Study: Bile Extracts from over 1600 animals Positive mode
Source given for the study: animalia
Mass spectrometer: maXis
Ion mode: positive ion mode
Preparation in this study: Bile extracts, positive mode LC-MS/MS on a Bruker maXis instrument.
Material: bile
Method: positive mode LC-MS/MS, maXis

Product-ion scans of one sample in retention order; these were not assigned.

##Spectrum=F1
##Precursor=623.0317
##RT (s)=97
#m/z	intensité [%]
247.9386	5
269.9362	5
287.9472	8
289.9468	7
290.9267	6
291.9417	6
311.9506	6
331.9552	14
351.9617	9
393.9684	23
395.9738	6
413.9754	16
415.9765	13
455.9872	18
457.9879	5
475.9937	23
477.9882	39
478.9872	7
540.0048	100
541.0093	13
558.0173	36
623.0314	87

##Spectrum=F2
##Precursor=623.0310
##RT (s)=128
#m/z	intensité [%]
204.9708	5
274.9320	5
289.9431	8
329.9599	5
331.9534	12
333.9512	5
351.9638	10
352.9480	5
393.9698	25
395.9691	5
413.9762	15
415.9696	15
455.9875	19
457.9816	8
475.9975	21
477.9913	42
478.9832	5
540.0065	100
541.0084	13
558.0151	33
559.0278	5
623.0317	88

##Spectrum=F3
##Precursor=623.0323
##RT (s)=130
#m/z	intensité [%]
125.9958	5
204.9760	5
269.9374	8
289.9473	8
331.9584	16
351.9584	7
353.9608	7
393.9667	25
395.9666	6
413.9742	14
415.9703	17
455.9885	25
457.9801	7
475.9950	28
477.9899	51
478.9846	7
539.8871	5
540.0057	100
541.0076	13
558.0182	40
559.0189	6
623.0337	95

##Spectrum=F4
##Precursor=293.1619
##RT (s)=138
#m/z	intensité [%]
118.0673	6
120.0875	11
128.0871	13
131.0541	15
132.0464	6
145.1016	8
146.0767	8
152.0537	6
156.0882	6
188.1097	100
189.1146	18
201.0623	6
217.0722	7
231.1302	6
234.0484	5
234.1087	40
235.1221	17
239.0739	7
291.1270	6

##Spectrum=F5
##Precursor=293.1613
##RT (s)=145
#m/z	intensité [%]
103.0596	6
107.0563	4
111.0596	5
120.0858	8
128.0855	16
131.0503	8
146.0450	5
146.0953	12
170.1005	12
188.1090	100
189.1140	18
234.1124	40
235.1167	10
258.1199	3
293.1627	7

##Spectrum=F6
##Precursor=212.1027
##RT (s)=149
#m/z	intensité [%]
127.0509	5
140.0518	5
158.9771	4
167.0595	19
185.0736	100
186.0741	12

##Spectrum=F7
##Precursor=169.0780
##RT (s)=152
#m/z	intensité [%]
115.0567	16
120.0846	3
142.0723	4
169.0788	100

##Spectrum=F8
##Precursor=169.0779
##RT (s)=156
#m/z	intensité [%]
115.0241	1
115.0575	16
116.0551	2
128.0505	1
141.0585	3
142.0654	6
144.0721	1
169.0781	100

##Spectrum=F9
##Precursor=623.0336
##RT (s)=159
#m/z	intensité [%]
125.9924	5
287.9495	5
289.9438	9
331.9519	12
333.9489	5
351.9602	8
353.9573	7
373.9614	6
393.9684	24
413.9733	12
415.9679	15
416.9575	6
455.9864	17
456.9887	5
457.9881	5
475.9924	22
477.9910	41
478.9813	6
540.0063	100
541.0018	13
558.0178	34
623.0320	82

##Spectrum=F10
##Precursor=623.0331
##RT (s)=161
#m/z	intensité [%]
269.9301	6
289.9452	10
290.9251	5
291.9388	7
309.9541	6
331.9495	14
351.9587	7
353.9565	7
371.9650	5
373.9608	6
393.9714	38
413.9789	15
414.9641	5
415.9712	20
455.9888	28
457.9757	7
475.9929	31
477.9876	48
540.0048	100
541.0073	15
558.0159	38
623.0343	99

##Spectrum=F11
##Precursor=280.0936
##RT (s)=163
#m/z	intensité [%]
107.0640	4
108.0475	65
120.0834	33
121.0746	7
122.0757	16
123.0823	7
124.0515	6
124.0902	100
125.0803	14
156.0141	56
156.9994	5
157.0187	8
158.0089	5
167.0155	4
167.0818	6
179.1222	4
186.0351	17
192.0822	5
204.0453	92
205.0498	5
213.1161	35
236.1595	5

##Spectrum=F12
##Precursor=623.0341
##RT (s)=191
#m/z	intensité [%]
287.9470	8
289.9447	11
290.9351	5
291.9422	5
329.9573	6
331.9552	15
351.9617	11
373.9643	5
393.9709	26
395.9673	6
413.9751	17
415.9703	12
455.9861	20
457.9764	8
475.9925	21
477.9891	39
478.9851	6
540.0057	100
541.0133	17
558.0182	37
559.0104	5
623.0321	82

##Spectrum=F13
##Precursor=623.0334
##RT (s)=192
#m/z	intensité [%]
125.9916	6
287.9479	9
289.9455	11
290.0089	5
291.9399	6
331.9542	15
333.9545	6
351.9596	15
353.9521	8
393.9677	25
395.9600	6
413.9753	18
415.9656	12
455.9903	22
457.9849	9
475.9919	26
477.9913	45
478.9761	5
540.0051	98
541.0117	11
558.0178	35
623.0296	100

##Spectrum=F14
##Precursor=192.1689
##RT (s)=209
#m/z	intensité [%]
97.0889	34
105.0771	33
107.0550	44
107.0909	32
119.0893	27
120.0842	28
135.0450	100
142.8274	25
145.0975	30
165.0503	27
173.1422	26
180.1772	31
182.0605	30

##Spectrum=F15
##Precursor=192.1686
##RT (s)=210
#m/z	intensité [%]
95.0644	20
95.0807	13
95.0933	13
107.0359	15
107.0546	21
108.0873	16
108.9913	20
110.0929	14
111.1246	13
117.0773	14
130.0723	17
135.0464	100
137.0484	14
149.0195	30
154.9764	15
160.1042	14
172.9658	17
174.9458	15
183.0541	16

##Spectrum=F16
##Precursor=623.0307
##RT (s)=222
#m/z	intensité [%]
245.9389	5
287.9478	5
289.9439	8
290.9235	6
291.9341	6
331.9548	12
333.9501	5
351.9589	9
353.9516	7
391.9768	5
393.9688	20
395.9712	5
413.9754	12
415.9542	9
455.9835	14
457.9892	7
475.9911	20
477.9889	40
540.0049	100
541.0089	12
558.0166	33
623.0316	74

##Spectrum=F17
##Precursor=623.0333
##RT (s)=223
#m/z	intensité [%]
204.9758	5
269.9413	5
289.9435	10
291.9382	6
309.9483	5
331.9532	16
351.9610	12
353.9529	8
391.9662	6
393.9687	29
413.9767	16
415.9723	14
455.9867	21
457.9782	7
475.9943	24
477.9881	40
539.9187	7
540.0059	100
541.0052	12
558.0198	37
559.0148	5
623.0324	98

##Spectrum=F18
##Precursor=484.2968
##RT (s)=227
#m/z	intensité [%]
109.0705	6
110.0460	6
110.0734	47
111.0740	7
120.0876	7
156.0775	58
158.0992	9
175.1202	18
177.1208	6
193.1226	12
229.0634	8
270.1737	7
279.0483	7
279.2083	9
312.1976	6
325.2170	13
329.2170	9
438.3015	17
439.2996	13
440.2926	7
469.3335	8
484.3013	100

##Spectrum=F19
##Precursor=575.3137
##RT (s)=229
#m/z	intensité [%]
130.0494	2
183.0936	2
184.0780	3
189.1593	2
211.1510	3
213.1695	2
214.1006	2
234.1485	3
237.1022	2
310.1553	2
402.2739	2
434.2903	3
435.3159	2
450.2979	32
451.3040	7
452.2504	2
452.3132	6
453.2975	2
460.2544	2
506.2389	2
559.3127	2
575.3121	100

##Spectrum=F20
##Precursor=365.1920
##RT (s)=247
#m/z	intensité [%]
95.0664	6
120.0836	7
121.0343	6
121.1044	9
126.0231	6
133.1001	8
139.0583	6
143.0863	6
145.1042	6
166.1025	9
177.0016	6
191.0654	6
194.0977	6
199.0823	6
203.1489	7
219.1586	7
253.1915	6
271.1609	8
273.1005	6
283.1826	11
338.2092	10
365.1936	100

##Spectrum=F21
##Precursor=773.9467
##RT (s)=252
#m/z	intensité [%]
319.2423	3
337.2524	17
338.2544	4
462.2660	100
463.2695	30
464.2672	8
480.2770	45
481.2797	14
482.2779	4
498.2863	27
499.2898	8
516.2972	11
517.3012	3

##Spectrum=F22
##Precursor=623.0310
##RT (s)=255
#m/z	intensité [%]
269.9358	4
289.9446	7
290.9283	5
291.9404	5
331.9526	12
333.9448	5
351.9595	9
353.9533	6
373.9663	5
393.9712	24
395.9683	5
413.9739	13
415.9731	15
455.9871	21
457.9844	5
475.9971	26
477.9890	40
478.9796	5
540.0058	100
541.0107	12
558.0176	38
623.0314	100

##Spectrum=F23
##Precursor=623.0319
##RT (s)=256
#m/z	intensité [%]
125.9958	4
269.9384	5
287.9472	4
289.9437	7
290.9292	5
291.9401	5
331.9538	13
333.9459	5
351.9618	9
353.9563	5
393.9679	22
395.9678	5
413.9780	14
415.9742	13
455.9880	20
457.9843	7
475.9949	23
477.9897	40
540.0063	100
541.0079	14
558.0175	34
623.0319	82

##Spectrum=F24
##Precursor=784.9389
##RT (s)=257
#m/z	intensité [%]
319.2417	4
337.2527	23
338.2599	4
395.2553	4
413.2649	9
462.1547	4
462.2635	91
463.2703	29
464.2599	9
465.2669	4
480.2776	43
481.2744	14
484.2455	4
498.2866	23
499.2903	7
502.2642	9
516.2964	11
520.2681	26
521.2773	7
538.2782	100
539.2866	32
540.2824	11

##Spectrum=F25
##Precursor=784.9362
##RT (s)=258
#m/z	intensité [%]
319.2410	4
337.2476	21
338.2600	6
395.2552	5
413.2487	6
413.2726	10
462.2655	100
463.2714	31
464.2708	12
480.2774	40
481.2737	13
484.2490	6
498.2889	17
499.2983	8
502.2564	12
516.2923	9
520.2748	25
521.2747	10
538.1785	6
538.2769	99
539.2875	26
540.2620	8

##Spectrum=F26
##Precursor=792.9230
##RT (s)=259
#m/z	intensité [%]
126.0218	5
319.2411	7
337.2493	22
413.2547	4
462.2685	100
463.2664	25
464.2694	9
480.2770	36
481.2750	14
482.2828	5
498.2881	17
499.2749	6
500.2151	13
500.2847	4
501.1842	4
516.2828	6
518.2025	7
520.2736	11
538.2788	31
539.2806	6
554.2427	12
560.2387	6

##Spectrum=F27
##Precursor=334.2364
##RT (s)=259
#m/z	intensité [%]
116.0751	5
203.1450	12
219.1755	100
220.1759	20

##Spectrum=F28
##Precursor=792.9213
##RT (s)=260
#m/z	intensité [%]
337.2008	6
337.2523	14
338.2544	6
405.2729	6
462.2091	14
462.2681	100
463.2672	20
464.2648	18
465.2867	6
480.1902	7
480.2775	47
481.2808	14
498.2817	21
499.2917	7
500.1865	9
500.2197	10
502.2648	7
516.2947	13
520.2750	14
538.2826	43
539.2924	12
554.2516	11

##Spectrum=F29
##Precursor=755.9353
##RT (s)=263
#m/z	intensité [%]
126.0230	7
227.1395	3
319.2432	5
337.2543	15
338.2489	4
355.2663	5
462.2648	84
463.2694	19
464.2711	7
480.2784	100
481.2833	34
482.2725	7
498.2892	42
499.2910	14
516.2880	4
520.2682	18
521.2803	5

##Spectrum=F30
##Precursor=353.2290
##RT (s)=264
#m/z	intensité [%]
114.0698	6
119.0900	12
120.0876	10
130.0647	6
133.1029	6
136.0495	6
138.0857	7
163.1212	6
185.1379	6
195.1007	11
205.1140	9
229.0561	8
244.0998	7
252.0806	6
253.1990	10
276.2346	6
279.0904	6
293.2028	12
297.2230	9
328.0629	6
351.2161	13
353.2298	100

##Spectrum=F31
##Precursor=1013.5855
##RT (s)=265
#m/z	intensité [%]
319.2415	4
337.2530	18
338.2562	5
353.1830	4
353.2289	32
354.2195	4
355.2674	4
462.2661	100
463.2690	36
464.2695	14
480.2755	46
481.2795	16
482.2828	7
498.2139	7
498.2869	27
499.2889	4
516.2938	7
520.2611	8

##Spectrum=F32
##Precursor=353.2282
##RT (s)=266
#m/z	intensité [%]
121.0909	5
135.0798	5
143.0464	7
143.0877	5
149.0994	6
161.1183	5
172.1255	5
175.1144	5
183.0576	10
183.1187	6
195.1023	5
199.1539	6
229.0283	6
229.0522	11
247.0889	6
257.0524	11
271.2076	5
288.1180	4
289.2029	6
335.2149	6
351.2018	11
353.2295	100

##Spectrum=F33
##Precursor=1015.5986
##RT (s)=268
#m/z	intensité [%]
337.2505	4
339.2680	3
462.2672	35
463.2718	11
464.2822	100
465.2856	35
466.2834	13
480.2780	14
482.2951	16
483.2915	7
486.2604	7
487.2688	3
498.2887	8
500.3061	4
504.2781	7
505.2775	3
516.2968	3
522.2844	18
523.2889	8
524.2841	3
965.5152	6
966.5181	4

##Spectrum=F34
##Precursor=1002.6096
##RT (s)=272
#m/z	intensité [%]
464.2815	100
465.2846	32
466.2826	9
482.2915	14
483.2952	4
500.3022	3

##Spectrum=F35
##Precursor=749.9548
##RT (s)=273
#m/z	intensité [%]
339.2653	5
464.2811	100
465.2852	32
466.2867	9
482.2921	11
483.2990	4

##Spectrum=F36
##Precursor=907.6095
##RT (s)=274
#m/z	intensité [%]
319.2445	5
337.2512	22
338.2573	7
354.2781	100
355.2791	24
356.2834	4
372.2878	60
373.2894	17
390.2991	19
391.2997	5
408.3088	28
409.3079	9
464.2809	48
465.2846	16
466.2825	5
482.2922	5

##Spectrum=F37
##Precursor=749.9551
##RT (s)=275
#m/z	intensité [%]
339.2694	4
464.2815	100
465.2847	31
466.2840	9
482.2931	10
483.2907	3

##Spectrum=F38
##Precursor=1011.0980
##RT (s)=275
#m/z	intensité [%]
462.2655	4
464.2816	100
465.2865	32
466.2847	8
482.2906	42
483.2939	11
500.3027	16
501.3032	3
504.2696	9
522.2852	82
523.2900	23
524.2899	8
999.6096	8
1000.6155	6

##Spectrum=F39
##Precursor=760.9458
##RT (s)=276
#m/z	intensité [%]
148.0041	3
464.2810	100
465.2860	30
466.2766	10
482.2927	13
483.2957	5
486.2633	23
487.2735	7
504.2705	25
505.2785	7
506.2771	5
522.2856	62
523.2874	22
524.2845	5

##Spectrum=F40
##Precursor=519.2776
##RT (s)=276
#m/z	intensité [%]
126.0271	11
148.0065	41
149.1344	6
161.1358	6
163.1514	5
175.1523	8
201.1657	21
208.0664	13
215.1824	11
288.1249	5
302.1411	5
321.2598	7
339.2671	20
340.2698	5
464.2813	100
465.2820	35
466.2882	10
486.2641	63
502.2310	40
503.2365	12
504.2360	9
504.2758	17

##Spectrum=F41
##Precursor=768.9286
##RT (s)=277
#m/z	intensité [%]
201.1654	5
215.1774	4
339.2672	6
464.2817	100
465.2866	27
466.2809	6
482.2908	8
502.2195	5
522.2843	8
523.2925	3

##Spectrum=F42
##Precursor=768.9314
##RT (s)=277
#m/z	intensité [%]
201.1683	5
339.2692	7
464.2835	100
465.2872	31
466.2802	10
482.2923	6
502.2278	8
522.2881	7

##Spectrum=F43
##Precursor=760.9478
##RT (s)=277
#m/z	intensité [%]
464.2820	100
465.2863	30
466.2829	12
482.2901	13
483.2925	4
486.2648	24
487.2658	8
504.2776	26
505.2794	6
522.2878	59
523.2893	17
524.2888	7

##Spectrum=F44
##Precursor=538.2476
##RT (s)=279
#m/z	intensité [%]
123.0359	2
123.0598	4
147.1195	2
173.1291	1
184.0735	2
253.1845	2
271.2040	1
281.2307	2
311.1678	2
339.2695	1
381.2975	2
413.2661	1
438.3311	3
439.3422	1
502.2294	6
505.2232	1
520.1597	2
520.2427	19
521.1783	2
521.2466	4
522.2465	2
538.2515	100

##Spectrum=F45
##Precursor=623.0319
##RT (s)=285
#m/z	intensité [%]
269.9369	5
289.9441	7
290.9319	5
309.9543	6
331.9559	11
351.9615	10
353.9567	5
373.9682	5
393.9709	26
395.9653	5
413.9776	17
415.9708	16
455.9868	24
457.9819	8
475.9951	25
477.9883	36
478.9847	5
540.0062	100
541.0104	13
558.0156	29
559.0174	6
623.0321	88

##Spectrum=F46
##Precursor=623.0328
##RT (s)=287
#m/z	intensité [%]
287.9478	8
289.9418	12
291.9378	6
309.9507	5
329.9625	6
331.9549	14
333.9521	6
351.9603	11
353.9542	7
373.9621	5
393.9698	24
413.9734	15
415.9698	14
416.9584	5
455.9874	22
457.9797	7
475.9944	23
477.9914	46
540.0056	100
541.0115	10
558.0166	28
623.0323	82

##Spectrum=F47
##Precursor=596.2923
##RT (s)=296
#m/z	intensité [%]
137.0439	3
145.1009	2
148.0063	3
178.0861	4
187.1015	2
219.1768	3
240.0198	2
259.1620	2
337.2415	2
355.2602	6
356.2680	5
431.2512	2
478.3706	3
553.2377	2
560.2628	4
560.3022	2
576.2729	4
578.2900	17
579.2864	4
594.2112	3
594.2745	16
596.2953	100

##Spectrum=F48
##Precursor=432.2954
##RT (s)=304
#m/z	intensité [%]
135.1219	4
136.0644	100
137.0486	34
147.1207	4
149.1340	6
161.1373	5
163.1144	4
163.1531	5
175.1497	6
177.1322	5
192.1451	3
201.1652	6
215.1814	6
257.1938	3
321.2529	8
339.2683	9
356.2938	13
432.2956	18

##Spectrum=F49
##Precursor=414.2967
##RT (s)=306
#m/z	intensité [%]
100.0719	5
109.1026	8
119.0904	5
130.0494	6
137.1005	6
147.1242	7
149.1018	5
149.1308	12
159.1150	5
161.1394	5
163.1256	6
173.1347	8
189.1567	7
201.1560	9
213.1600	7
229.1634	5
293.0852	5
311.2775	5
339.2778	9
412.2535	6
412.3038	9
414.2941	100

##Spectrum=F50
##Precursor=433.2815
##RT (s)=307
#m/z	intensité [%]
124.0453	4
135.1198	5
136.0639	33
137.0475	100
138.0544	6
339.2678	3
356.2705	6
415.2660	11

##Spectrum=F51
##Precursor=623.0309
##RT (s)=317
#m/z	intensité [%]
125.9964	8
287.9535	6
289.9461	10
331.9536	16
333.9438	6
351.9596	12
353.9547	6
393.9717	24
395.9636	6
413.9759	17
415.9669	14
416.9684	7
455.9865	20
457.9839	8
475.9934	30
477.9889	36
478.9861	7
528.3796	7
540.0074	100
541.0084	16
558.0186	38
623.0305	92

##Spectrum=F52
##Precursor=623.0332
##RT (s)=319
#m/z	intensité [%]
204.9779	6
269.9395	5
287.9445	5
289.9408	10
290.9277	4
331.9527	12
351.9581	8
353.9607	5
373.9674	6
393.9701	24
395.9643	5
413.9678	12
415.9737	18
455.9875	22
457.9860	6
475.9955	22
477.9860	36
540.0076	100
541.0132	12
558.0169	33
559.0228	5
623.0336	80

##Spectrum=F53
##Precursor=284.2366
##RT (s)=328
#m/z	intensité [%]
157.0913	16
158.0963	2
159.0972	1
166.9980	1
170.0997	6
171.1031	3
172.1172	1
184.0830	1
184.1151	8
185.1203	1
198.1297	2
212.1519	1
214.1646	1
226.1604	1
228.1785	4
229.1806	1
284.2373	100

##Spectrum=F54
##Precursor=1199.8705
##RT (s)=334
#m/z	intensité [%]
357.2766	11
415.2799	100
416.2827	27
417.2855	4
433.2910	28
434.2954	8
807.5732	5

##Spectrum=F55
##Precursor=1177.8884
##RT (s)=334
#m/z	intensité [%]
339.2677	3
357.2772	100
358.2805	27
359.2845	3
375.2881	13
376.2921	3

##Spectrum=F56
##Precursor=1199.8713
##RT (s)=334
#m/z	intensité [%]
357.2764	9
415.2798	100
416.2823	29
417.2853	4
433.2904	29
434.2953	8
807.5602	4
808.5803	3

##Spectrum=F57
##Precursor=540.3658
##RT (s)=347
#m/z	intensité [%]
104.1097	20
119.0883	5
120.0842	37
121.0857	5
121.1055	5
125.0018	7
146.9844	6
161.1280	7
166.0877	61
167.0937	8
175.1172	5
175.1544	5
177.1291	8
184.0751	100
201.1635	9
213.1649	5
215.1826	10
321.2563	16
339.2687	25
483.2499	14
504.3463	19
506.3382	5

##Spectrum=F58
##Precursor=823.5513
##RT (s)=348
#m/z	intensité [%]
140.1457	27
141.1434	4
184.0744	7
324.2595	10
325.2653	4
342.2610	100
343.2624	20
459.2137	4
464.2868	4
518.2977	5
518.3257	6
519.3298	5
680.5216	14
681.5316	11
698.5325	11
699.5480	8
700.5426	4
805.5389	36
806.5348	21
807.5430	9
808.5352	6
823.5511	39

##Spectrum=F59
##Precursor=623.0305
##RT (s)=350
#m/z	intensité [%]
125.9960	6
245.9347	5
248.9779	6
287.9510	5
289.9413	7
290.9264	5
311.9474	6
331.9557	10
349.9685	5
351.9589	9
353.9572	7
393.9691	28
413.9792	15
415.9749	12
455.9863	25
457.9784	7
475.9878	20
477.9913	39
540.0056	100
541.0002	13
558.0145	33
623.0335	87

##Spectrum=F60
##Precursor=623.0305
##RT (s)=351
#m/z	intensité [%]
247.9335	8
289.9426	8
331.9578	10
333.9439	5
351.9601	8
393.9646	19
395.9633	6
413.9737	15
415.9718	19
455.9847	24
456.9914	6
457.9890	8
475.9913	25
477.9893	48
478.9986	5
494.0070	5
539.8779	5
540.0057	100
541.0137	8
558.0146	29
559.0225	6
623.0316	92

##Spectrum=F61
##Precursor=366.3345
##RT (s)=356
#m/z	intensité [%]
95.0898	15
105.0703	3
107.0896	5
109.1038	11
135.1185	5
145.1044	5
149.1365	5
307.2603	100
308.2238	4
308.2620	20
311.2022	4
366.3393	11

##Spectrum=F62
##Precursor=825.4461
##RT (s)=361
#m/z	intensité [%]
238.1212	7
260.1051	14
292.0941	78
293.0978	12
529.2076	100
530.2118	33
531.2158	6

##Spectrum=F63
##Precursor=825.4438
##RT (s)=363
#m/z	intensité [%]
238.1238	8
260.1070	14
292.0943	95
293.0996	16
473.2643	3
529.2081	100
530.2116	35
531.2175	9
